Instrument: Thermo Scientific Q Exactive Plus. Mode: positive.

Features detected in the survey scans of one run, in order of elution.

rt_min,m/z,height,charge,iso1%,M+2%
11.14,605.5778,8.7e5,-,-,-
11.14,610.3763,8.2e5,-,-,-
11.14,472.9360,6.9e5,-,-,-
11.14,881.5431,6.5e5,1,47,-
11.14,617.5892,6.0e5,-,-,-
11.14,604.1692,5.8e5,-,-,-
11.14,489.2668,5.8e5,-,-,-
11.14,583.3538,5.3e5,-,-,-
11.16,542.9883,4.0e6,3,89,-
11.16,620.5923,2.8e6,-,-,-
11.16,620.7930,2.5e6,-,-,-
11.16,620.3917,1.9e6,-,-,-
11.16,620.9938,1.6e6,-,-,-
11.16,537.3127,1.5e6,3,81,-
11.16,531.6371,1.4e6,3,76,-
11.16,605.7779,1.3e6,-,-,-
11.16,525.9618,1.1e6,3,68,-
11.16,606.9710,1.0e6,-,-,-
11.16,617.1873,1.0e6,-,-,-
11.16,603.5649,9.9e5,-,-,-
11.16,805.4654,9.8e5,2,85,-
11.16,617.3880,9.2e5,-,-,-
11.16,591.1199,9.1e5,-,-,-
11.16,613.7822,8.9e5,-,-,-
11.16,613.9824,8.9e5,1,64,-
11.16,590.8688,8.8e5,2,91,-
11.16,610.5771,8.2e5,-,-,-
11.16,606.7697,6.6e5,-,-,-
11.16,616.9866,6.4e5,-,-,-
11.16,613.5805,5.1e5,-,-,-
11.16,607.3728,4.9e5,-,-,-
11.17,629.3975,2.2e6,-,-,-
11.17,629.5981,2.1e6,-,-,-
11.17,629.1968,1.8e6,-,-,-
11.17,629.7993,1.3e6,-,-,-
11.17,527.5036,1.3e6,-,-,-
11.17,527.6707,1.1e6,-,-,-
11.17,625.9922,1.0e6,-,-,-
11.17,605.9786,9.8e5,-,-,-
11.17,962.5315,8.6e5,1,60,-
